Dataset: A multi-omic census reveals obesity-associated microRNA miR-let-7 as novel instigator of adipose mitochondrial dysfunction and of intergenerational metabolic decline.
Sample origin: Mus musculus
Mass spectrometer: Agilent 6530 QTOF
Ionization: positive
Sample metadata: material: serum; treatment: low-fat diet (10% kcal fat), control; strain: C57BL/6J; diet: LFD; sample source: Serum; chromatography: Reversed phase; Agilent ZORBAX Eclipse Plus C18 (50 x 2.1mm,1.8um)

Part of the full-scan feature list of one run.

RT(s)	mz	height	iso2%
315	313.092	8.0e2	-
316	114.064	8.4e2	-
317	675.215	2.9e3	-
317	661.247	1.5e3	-
317	245.116	1.5e3	-
317	669.195	1.3e3	-
317	89.059	8.9e2	-
317	176.069	8.9e2	-
317	133.084	8.7e2	-
317	151.097	1.9e3	-
318	417.132	7.5e2	-
319	719.238	1.3e3	-
319	182.982	7.6e2	-
319	308.149	1.1e3	-
320	232.097	1.2e3	-
320	741.282	2.2e3	-
321	705.336	1.5e3	-
321	363.160	7.3e2	-
321	385.177	1.8e3	-
322	382.698	2.4e3	-
322	785.306	1.0e3	-
322	385.673	8.3e2	-
322	121.169	7.9e2	-
322	89.060	1.9e3	-
322	205.084	4.1e3	-
322	246.241	2.5e3	-
322	165.090	1.7e3	-
323	383.199	9.4e2	-
323	808.410	2.8e3	-
323	813.365	1.7e3	-
323	407.191	1.4e3	-
323	346.126	1.0e3	-
323	404.710	2.4e3	-
323	116.070	1.1e3	-
323	791.371	8.3e2	-
324	200.127	4.0e3	-
324	426.720	1.5e3	-
324	114.067	1.0e3	-
324	251.095	9.4e2	-
324	118.085	7.9e2	-
325	158.002	1.3e3	-
325	146.978	1.1e3	-
325	427.218	6.9e2	-
325	252.157	3.0e3	-
325	212.163	1.5e3	-
325	140.067	8.4e2	-
325	594.233	8.1e2	-
325	171.149	7.6e2	-
326	151.111	6.9e2	-
326	241.180	2.0e3	-
327	133.085	4.2e3	-
327	77.039	4.0e3	-
327	89.060	2.0e3	-
327	209.117	1.7e3	-
327	139.076	1.2e3	-
327	147.078	1.2e3	-
327	274.183	2.0e3	-
328	122.056	2.2e3	-
328	89.507	1.6e3	-
329	585.272	2.1e3	-
329	461.155	8.0e2	-
329	345.054	7.6e2	-
329	304.027	2.2e3	-
329	253.047	1.2e3	-
329	164.026	1.2e3	-
329	794.343	6.9e2	-
330	147.080	1.3e3	-
330	177.112	1.3e3	-
330	103.053	9.3e2	-
330	234.111	7.6e2	-
330	93.071	7.1e2	-
331	114.067	1.1e3	-
331	263.088	3.1e3	-
331	205.087	2.0e3	-
331	241.106	1.6e3	-
332	338.309	2.5e3	-
332	130.064	1.6e3	-
332	185.053	9.8e2	-
332	105.045	8.1e2	-
332	182.984	1.4e3	-
332	93.069	1.1e3	-
333	200.238	1.2e3	-
333	307.115	3.7e3	-
333	623.245	3.3e3	-
333	285.135	1.1e3	-
334	89.060	2.2e3	-
334	203.068	1.3e3	-
334	177.110	1.2e3	-
335	346.186	3.9e3	-
335	351.143	3.3e3	-
336	182.983	1.4e3	-
336	147.078	8.0e2	-
336	200.129	7.1e2	-
336	226.144	2.2e3	-
336	199.132	7.8e2	-
337	390.211	4.3e3	-
337	535.310	2.0e3	-
337	106.085	9.7e2	-
337	573.266	4.1e3	-
337	395.165	2.5e3	-
337	121.139	1.7e3	-
337	617.290	1.3e3	-
337	300.290	1.0e3	-
337	294.138	7.8e2	-
337	601.318	4.2e3	-
337	336.146	1.1e3	-
338	434.238	3.7e3	-
338	358.127	3.2e3	-
338	645.344	1.5e3	-
338	211.131	1.5e3	-
338	293.137	3.9e3	-
338	478.263	2.6e3	-
338	229.143	1.3e3	-
338	277.142	8.9e2	-
338	353.140	7.1e2	-
338	684.413	1.8e3	-
338	367.176	1.4e3	-
338	483.212	1.3e3	-
339	527.228	7.9e2	-
339	235.098	1.9e3	-
339	522.290	1.4e3	-
339	571.254	7.4e2	-
339	109.099	9.8e2	-
339	252.121	7.0e2	-
340	191.105	2.2e3	-
340	169.122	2.2e3	-
340	255.192	1.1e3	-
340	121.170	8.4e2	-
340	169.120	1.8e3	-
340	249.109	1.5e3	-
340	156.038	6.9e2	-
340	101.076	1.1e3	-
341	227.132	8.7e2	-
341	593.231	7.3e2	-
341	205.086	6.9e2	-
341	149.022	1.2e3	-
341	97.969	7.8e2	-
342	223.988	7.3e2	-
343	373.273	4.2e3	-
343	249.112	1.3e3	-
343	342.264	8.9e2	-
343	136.049	8.9e2	-
343	230.248	3.7e3	-
343	355.263	1.6e3	-
344	224.128	1.1e3	-
344	456.324	9.7e2	-
344	151.110	7.9e2	-
344	290.269	4.1e3	-
344	147.082	9.7e2	-
344	227.127	8.8e2	-
344	512.335	2.3e3	-
344	534.320	1.5e3	-
345	321.187	7.9e2	-
345	114.067	1.2e3	-
345	342.167	9.1e2	-
346	302.207	1.0e3	-
346	328.321	9.1e2	-
346	388.197	8.2e2	-
346	125.986	1.3e3	-
346	185.118	1.1e3	-
346	432.219	7.7e2	-
347	182.983	1.7e3	-
347	249.114	8.9e2	-
348	320.187	2.7e3	-
348	97.968	7.4e2	-
348	200.237	2.1e3	-
348	441.301	1.1e3	-
348	483.199	7.3e2	-
349	223.986	7.1e2	-
349	263.127	7.0e2	-
349	288.290	9.5e2	-
350	293.141	1.3e3	-
350	213.149	1.1e3	-
350	228.160	2.3e3	-
350	223.169	7.7e2	-
351	121.139	1.9e3	-
351	121.169	1.2e3	-
351	257.172	7.0e2	-
351	272.257	2.4e3	-
351	276.160	1.6e3	-
351	327.103	1.1e3	-
352	214.252	2.0e3	-
352	389.268	8.7e2	-
352	271.151	7.9e2	-
352	158.963	7.6e2	-
352	130.155	7.1e2	-
352	391.284	2.5e3	-
352	373.273	2.0e3	-
352	366.163	1.4e3	-
353	288.188	1.0e3	-
353	381.246	2.4e3	-
353	240.229	9.8e2	-
353	451.200	8.6e2	-
353	320.190	8.2e2	-
354	89.507	1.6e3	-
354	249.108	9.0e2	-
355	141.958	3.1e3	-
355	451.196	1.4e3	-
355	616.178	3.4e3	-
355	943.991	9.2e2	-
